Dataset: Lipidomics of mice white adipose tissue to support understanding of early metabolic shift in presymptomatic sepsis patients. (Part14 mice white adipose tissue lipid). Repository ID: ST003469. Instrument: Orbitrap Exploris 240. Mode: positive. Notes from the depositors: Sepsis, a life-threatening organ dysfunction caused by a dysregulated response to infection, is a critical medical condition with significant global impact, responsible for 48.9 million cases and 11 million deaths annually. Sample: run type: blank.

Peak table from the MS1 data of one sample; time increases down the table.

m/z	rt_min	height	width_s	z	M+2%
521.829	19.28	6.3e4	9	-	-
673.494	19.28	5.6e4	9	-	-
825.603	19.29	7.0e4	9	-	-
519.139	19.29	5.3e4	16	-	-
675.508	19.29	5.3e4	16	-	-
914.013	19.29	5.2e4	7	-	-
1217.399	19.29	5.0e4	5	-	-
789.577	19.30	1.2e5	24	-	-
757.555	19.30	1.1e5	9	-	-
553.408	19.30	5.6e4	20	-	-
652.412	19.30	4.9e4	30	-	-
782.582	19.31	9.6e4	45	-	-
796.581	19.31	6.8e4	9	-	-
800.716	19.31	5.8e4	18	-	-
767.064	19.31	5.6e4	6	-	-
549.918	19.31	4.9e4	8	-	-
1034.823	19.31	4.9e4	4	-	-
765.061	19.33	8.0e4	5	-	-
914.347	19.33	7.9e4	76	-	-
821.601	19.33	7.6e4	5	-	-
568.348	19.33	7.3e4	8	-	-
682.513	19.33	7.3e4	30	-	-
513.322	19.33	7.1e4	47	-	-
786.575	19.33	6.5e4	11	-	-
573.359	19.33	6.2e4	12	-	-
631.393	19.33	6.2e4	21	-	-
953.041	19.33	5.8e4	6	-	-
686.203	19.33	5.3e4	12	-	-
520.436	19.33	5.0e4	20	-	-
612.164	19.34	6.9e4	30	-	-
477.302	19.34	6.3e4	20	-	-
541.451	19.34	6.2e4	9	-	-
769.564	19.34	6.1e4	5	3	-
821.502	19.34	5.6e4	5	-	-
673.414	19.34	5.4e4	7	-	-
1041.635	19.34	5.3e4	7	-	-
761.557	19.34	5.3e4	5	-	-
298.347	19.35	5.8e4	7	-	-
746.259	19.35	5.7e4	28	-	-
732.446	19.35	5.3e4	10	-	-
601.472	19.35	5.3e4	15	-	-
714.528	19.36	9.9e4	5	-	-
895.334	19.36	6.9e4	14	-	-
792.573	19.36	6.6e4	12	-	-
500.379	19.36	5.5e4	9	-	-
585.477	19.36	5.1e4	12	-	-
759.902	19.37	9.9e4	7	-	-
1013.749	19.37	8.7e4	68	-	-
643.151	19.37	8.1e4	51	-	-
855.970	19.37	7.4e4	11	-	-
658.477	19.37	6.7e4	5	-	-
1071.792	19.37	6.3e4	9	-	-
425.364	19.37	6.2e4	31	-	-
922.677	19.37	5.9e4	6	-	-
1010.745	19.37	4.8e4	6	-	-
869.647	19.38	1.0e5	12	-	-
775.566	19.38	9.6e4	26	-	-
832.240	19.38	8.7e4	55	-	-
856.637	19.39	1.2e5	42	-	-
788.577	19.39	6.9e4	6	-	-
661.496	19.39	6.8e4	20	-	-
799.587	19.39	6.4e4	5	-	-
624.236	19.39	6.3e4	35	-	-
847.619	19.40	9.9e4	16	-	-
965.714	19.40	8.4e4	24	-	-
624.138	19.40	7.5e4	5	3	-
557.348	19.40	6.8e4	15	-	-
673.493	19.40	6.0e4	16	-	-
1091.744	19.40	5.8e4	28	-	-
691.506	19.40	5.7e4	10	-	-
751.558	19.41	1.1e5	99	-	-
832.606	19.41	1.0e5	4	-	-
875.986	19.41	7.1e4	14	-	-
794.082	19.41	6.8e4	8	-	-
1008.730	19.41	6.6e4	20	-	-
875.319	19.41	5.8e4	7	-	-
469.296	19.41	5.6e4	18	-	-
723.582	19.41	5.4e4	26	-	-
568.348	19.41	4.9e4	3	-	-
856.305	19.42	9.8e4	66	-	-
801.587	19.42	7.7e4	10	-	-
770.567	19.42	7.4e4	7	-	-
453.344	19.42	6.9e4	31	-	-
508.457	19.42	5.4e4	12	-	-
653.407	19.44	6.3e4	5	-	-
643.820	19.44	5.2e4	8	-	-
778.916	19.45	1.4e5	28	-	-
623.804	19.45	8.1e4	51	-	-
803.923	19.45	7.2e4	5	-	-
1014.752	19.45	6.8e4	37	-	-
587.868	19.45	6.3e4	3	-	-
256.300	19.45	5.9e4	58	-	-
436.261	19.45	5.3e4	12	-	-
760.550	19.46	8.3e4	32	-	-
1100.813	19.46	6.6e4	28	-	-
834.224	19.46	6.2e4	9	-	-
206.894	19.46	5.7e4	14	-	-
665.461	19.46	5.6e4	15	-	-
837.620	19.47	9.1e4	9	-	-
604.456	19.47	7.3e4	30	-	-
743.545	19.48	1.0e5	13	-	-
953.377	19.48	6.2e4	8	-	-
728.534	19.49	7.0e4	11	-	-
585.443	19.49	6.6e4	7	-	-
925.271	19.49	5.8e4	50	-	-
607.960	19.49	5.8e4	14	-	-
760.057	19.49	5.7e4	5	-	-
700.520	19.49	5.6e4	7	-	-
570.423	19.49	5.4e4	7	-	-
972.390	19.49	5.3e4	9	-	-
446.296	19.49	5.0e4	5	-	-
920.558	19.49	4.9e4	11	-	-
759.568	19.50	1.5e5	38	-	-
533.280	19.50	1.4e5	290	-	-
746.560	19.50	7.5e4	18	-	-
809.593	19.50	5.2e4	13	-	-
1101.815	19.50	5.0e4	8	-	-
673.415	19.51	5.7e4	4	-	-
658.478	19.51	5.7e4	5	-	-
1009.741	19.51	5.1e4	3	-	-
1159.355	19.51	4.8e4	8	-	-
876.637	19.52	7.8e4	10	-	-
1091.745	19.52	5.0e4	5	-	-
955.707	19.53	9.8e4	101	-	-
927.689	19.53	8.6e4	89	-	-
636.980	19.53	8.5e4	108	-	-
926.270	19.53	6.9e4	18	-	-
796.583	19.53	5.8e4	9	-	-
585.109	19.53	5.6e4	7	-	-
584.473	19.54	1.4e5	349	-	-
1101.316	19.54	6.5e4	16	-	-
1072.795	19.54	6.5e4	8	-	-
488.396	19.54	6.2e4	10	-	-
734.528	19.54	5.8e4	5	-	-
624.138	19.54	5.6e4	9	-	-
834.615	19.54	5.3e4	12	-	-
794.083	19.56	6.2e4	4	-	-
497.424	19.56	6.0e4	191	-	-
953.582	19.56	6.0e4	3	-	-
953.041	19.56	5.3e4	10	-	-
513.322	19.57	8.3e4	62	-	-
816.098	19.57	7.0e4	7	-	-
1130.334	19.57	6.0e4	20	-	-
835.222	19.57	5.8e4	14	-	-
875.318	19.57	5.6e4	14	-	-
1020.768	19.57	5.4e4	7	-	-
298.347	19.57	5.1e4	34	-	-
818.593	19.58	1.0e5	27	-	-
797.929	19.58	9.2e4	7	1	-
543.842	19.58	8.0e4	41	-	-
612.163	19.58	7.6e4	39	-	-
835.619	19.58	6.8e4	12	-	-
469.393	19.58	6.6e4	71	-	-
991.735	19.58	6.5e4	5	-	-
914.678	19.58	6.4e4	6	-	-
705.026	19.58	5.5e4	5	-	-
229.109	19.59	9.0e4	137	-	-
691.506	19.59	8.3e4	16	-	-
549.918	19.59	7.8e4	14	-	-
559.425	19.59	6.1e4	16	-	-
285.928	19.59	5.9e4	51	-	-
579.362	19.59	5.8e4	5	-	-
285.154	19.59	5.7e4	45	-	-
760.058	19.60	6.5e4	5	-	-
909.555	19.60	6.3e4	52	-	-
439.382	19.60	6.0e4	19	-	-
342.191	19.60	5.5e4	7	-	-
744.652	19.60	5.1e4	7	-	-
609.881	19.60	5.0e4	13	-	-
1080.793	19.60	4.9e4	4	-	-
681.845	19.61	1.1e5	128	-	-
372.244	19.61	9.4e4	225	-	-
1159.857	19.61	5.1e4	6	-	-
424.897	19.61	5.0e4	22	-	-
745.548	19.62	1.2e5	10	-	-
623.804	19.62	8.6e4	33	-	-
824.603	19.62	5.0e4	4	-	-
836.623	19.63	9.7e4	36	-	-
740.882	19.63	9.3e4	6	-	-
770.566	19.63	7.9e4	5	-	-
663.166	19.63	6.9e4	36	-	-
321.263	19.63	6.1e4	9	-	-
541.451	19.63	5.4e4	20	-	-
767.562	19.64	1.1e5	3	-	-
914.015	19.64	7.2e4	7	-	-
1101.815	19.64	5.3e4	3	-	-
864.637	19.65	7.3e4	15	-	-
731.036	19.65	5.0e4	10	-	-
205.086	19.65	4.9e4	14	-	-
565.855	19.67	6.7e4	17	-	-
674.504	19.67	6.6e4	25	-	-
934.029	19.67	6.6e4	8	-	-
534.283	19.67	6.1e4	15	-	-
832.609	19.68	9.8e4	14	-	-
701.860	19.68	9.4e4	77	-	-
806.595	19.68	7.3e4	11	-	-
726.532	19.68	6.5e4	8	-	-
604.456	19.68	6.4e4	6	-	-
809.592	19.68	6.3e4	7	-	-
491.309	19.68	5.9e4	45	-	-
607.959	19.68	5.7e4	35	-	-
1034.825	19.68	5.4e4	7	-	-
1008.734	19.68	4.8e4	5	-	-
554.427	19.69	7.1e4	278	-	-
924.270	19.69	6.0e4	22	-	-
682.513	19.69	6.0e4	13	-	-
402.358	19.69	5.4e4	40	-	-
516.374	19.69	5.3e4	26	-	-
985.231	19.70	1.1e5	10	-	-
840.625	19.70	7.3e4	60	-	-
1041.634	19.70	6.1e4	7	-	-
765.061	19.70	5.5e4	5	-	-
300.202	19.70	4.8e4	6	-	-
779.576	19.71	1.0e5	14	-	-
762.561	19.71	7.3e4	28	-	-
775.565	19.71	6.5e4	18	-	-
614.449	19.71	6.0e4	10	-	-
631.393	19.71	5.9e4	24	-	-
719.535	19.71	5.7e4	13	-	-
584.359	19.71	5.5e4	10	-	-
557.348	19.71	5.3e4	16	-	-
499.816	19.71	5.1e4	6	-	-
442.337	19.71	4.8e4	9	-	-
772.568	19.72	8.9e4	16	-	-
535.335	19.72	5.8e4	23	-	-
703.507	19.72	5.1e4	15	-	-
494.442	19.73	7.1e4	197	-	-
695.521	19.73	6.3e4	16	-	-
1043.771	19.73	6.2e4	9	-	-
789.482	19.73	5.5e4	5	-	-
1076.764	19.73	5.4e4	23	-	-
1188.378	19.73	5.0e4	5	-	-
748.543	19.74	1.4e5	56	-	-
1034.678	19.74	1.2e5	230	-	-
659.481	19.74	6.6e4	19	-	-
804.088	19.74	6.0e4	9	-	-
1021.701	19.74	5.5e4	10	-	-
665.460	19.74	4.9e4	12	-	-
789.078	19.75	8.1e4	18	-	-
956.710	19.75	7.4e4	7	-	-
834.615	19.75	7.1e4	7	-	-
906.258	19.75	5.3e4	4	-	-
746.260	19.75	5.0e4	7	-	-
749.549	19.76	1.1e5	4	-	-
782.582	19.76	8.2e4	17	-	-
847.618	19.76	7.8e4	9	-	-
356.909	19.76	6.4e4	28	-	-
519.139	19.77	5.6e4	26	-	-
774.900	19.77	5.1e4	7	-	-
776.573	19.79	1.0e5	37	-	-
895.334	19.79	7.8e4	12	-	-
256.300	19.79	6.5e4	39	-	-
780.572	19.79	6.1e4	9	-	-
686.203	19.79	5.6e4	7	-	-
953.376	19.79	4.9e4	10	-	-
996.604	19.80	7.7e4	248	-	-
791.589	19.80	7.6e4	20	-	-
439.382	19.80	7.0e4	79	-	-
674.504	19.80	6.3e4	43	-	-
556.174	19.80	5.9e4	37	-	-
813.593	19.80	5.4e4	7	-	-
898.666	19.81	7.3e4	16	-	-
584.438	19.81	7.2e4	222	-	-
820.602	19.81	5.5e4	5	-	-
796.582	19.81	5.4e4	9	-	-
784.573	19.81	5.2e4	8	-	-
832.240	19.82	6.9e4	16	-	-
477.302	19.82	6.5e4	7	-	-
953.582	19.82	5.9e4	20	-	-
643.819	19.82	5.4e4	20	-	-
819.279	19.82	5.1e4	14	-	-
732.446	19.82	5.1e4	16	-	-
865.529	19.83	6.1e4	28	-	-
735.538	19.83	6.1e4	5	-	-
768.562	19.83	5.9e4	3	-	-
566.889	19.83	5.5e4	4	-	-
798.922	19.84	7.2e4	5	-	-
803.920	19.84	6.3e4	5	-	-
585.477	19.84	5.5e4	9	-	-
363.311	19.84	5.2e4	40	-	-
587.868	19.84	5.0e4	10	-	-
521.328	19.85	1.1e5	97	-	-
369.429	19.85	5.9e4	34	-	-
568.348	19.85	5.4e4	35	-	-
537.536	19.85	5.4e4	5	-	-
841.617	19.85	5.0e4	5	-	-
717.522	19.85	4.9e4	7	-	-
743.546	19.86	8.8e4	25	-	-
734.529	19.86	5.9e4	24	-	-
465.128	19.86	5.0e4	5	-	-
662.498	19.87	1.0e5	68	-	-
797.929	19.87	9.1e4	76	-	-
757.648	19.87	6.9e4	111	-	-
925.272	19.87	5.4e4	9	-	-
321.264	19.87	5.3e4	13	-	-
499.816	19.87	5.0e4	7	-	-
763.560	19.88	7.6e4	7	-	-
981.597	19.88	6.1e4	41	-	-
1080.794	19.88	5.6e4	7	-	-
601.472	19.88	5.3e4	23	-	-
876.640	19.89	8.8e4	9	-	-
830.609	19.89	7.8e4	15	-	-
682.514	19.89	6.2e4	9	-	-
847.618	19.89	6.1e4	11	-	-
673.414	19.89	5.3e4	13	-	-
1041.634	19.89	5.3e4	9	-	-
702.537	19.90	9.7e4	79	-	-
933.693	19.90	9.7e4	5	-	-
624.138	19.90	9.4e4	75	-	-
759.673	19.90	8.2e4	12	-	-
705.520	19.90	6.9e4	14	-	-
837.617	19.90	6.0e4	5	-	-
529.332	19.90	5.5e4	7	-	-
251.185	19.90	5.0e4	14	-	-
485.388	19.90	4.8e4	6	-	-
793.581	19.92	9.4e4	8	-	-
914.347	19.92	7.7e4	52	-	-
1030.761	19.92	6.7e4	5	-	-
437.875	19.93	6.0e4	33	-	-
262.050	19.93	5.6e4	6	-	-
658.476	19.93	5.2e4	7	-	-
723.535	19.94	2.1e5	296	1	-
856.637	19.94	9.4e4	66	-	-
848.628	19.94	8.1e4	60	-	-
604.456	19.94	7.3e4	28	-	-
834.615	19.94	7.2e4	12	-	-
855.970	19.94	6.3e4	9	-	-
601.374	19.94	5.8e4	4	-	-
894.998	19.95	8.0e4	8	-	-
521.829	19.95	6.9e4	6	-	-
615.455	19.95	6.6e4	68	-	-
835.224	19.95	5.6e4	12	-	-
1130.335	19.95	4.9e4	4	-	-
753.562	19.96	9.4e4	39	-	-
760.057	19.96	7.2e4	9	-	-
279.159	19.96	6.5e4	209	-	-
1063.785	19.96	5.7e4	28	-	-
1100.812	19.96	5.0e4	5	-	-
628.464	19.97	6.8e4	56	-	-
760.226	19.98	1.0e5	39	-	-
914.679	19.98	7.2e4	6	-	-
769.564	19.99	7.7e4	14	-	-
762.561	19.99	7.0e4	5	-	-
920.558	19.99	5.4e4	14	-	-
718.531	20.00	6.9e4	12	-	-
783.575	20.01	7.0e4	6	-	-
792.575	20.01	6.5e4	5	-	-
1048.803	20.01	5.5e4	10	-	-
464.131	20.01	5.0e4	15	-	-
793.915	20.01	5.0e4	4	-	-
714.528	20.02	6.2e4	15	-	-
735.536	20.02	5.4e4	5	-	-
624.236	20.02	5.2e4	28	-	-
861.629	20.04	7.4e4	16	-	-
789.079	20.04	6.7e4	5	-	-
553.407	20.04	6.3e4	9	-	-
985.730	20.05	1.0e5	20	-	-
1101.315	20.05	7.3e4	75	-	-
731.036	20.05	6.8e4	14	-	-
983.715	20.05	6.5e4	5	-	-
1130.333	20.05	6.4e4	20	-	-
786.576	20.05	5.7e4	32	-	-
659.514	20.05	5.7e4	5	-	-
746.259	20.05	5.5e4	4	-	-
469.295	20.05	5.4e4	8	-	-
817.943	20.06	9.9e4	60	-	-
612.375	20.06	7.8e4	278	-	-
953.041	20.06	7.5e4	9	-	-
993.742	20.06	6.7e4	58	-	-
543.843	20.06	6.7e4	15	-	-
363.944	20.06	6.3e4	52	-	-
1080.791	20.06	5.7e4	7	-	-
911.665	20.06	5.4e4	3	-	-
906.667	20.06	5.3e4	9	-	-
981.597	20.06	5.2e4	8	-	-
385.179	20.06	5.0e4	30	-	-
953.375	20.06	4.9e4	6	-	-
774.564	20.07	1.4e5	11	-	-
914.679	20.07	6.9e4	13	-	-
806.592	20.07	6.4e4	8	-	-
285.928	20.07	5.9e4	16	-	-
784.574	20.07	5.5e4	13	-	-
925.272	20.07	5.1e4	6	-	-
760.548	20.08	1.1e5	21	-	-
643.151	20.08	8.0e4	18	-	-
656.494	20.08	7.3e4	102	-	-
365.105	20.08	5.7e4	12	-	-
811.105	20.09	1.3e5	71	-	-
898.666	20.09	6.6e4	13	-	-
775.691	20.09	5.9e4	5	-	-
953.582	20.09	5.2e4	13	-	-
847.620	20.10	7.5e4	17	-	-
229.180	20.10	5.8e4	12	-	-
279.179	20.10	4.8e4	13	-	-
720.539	20.11	1.2e5	9	-	-
779.573	20.11	6.7e4	5	-	-
821.602	20.11	6.6e4	9	-	-
691.506	20.11	6.5e4	20	-	-
723.582	20.11	6.0e4	31	-	-
300.202	20.11	5.1e4	19	-	-
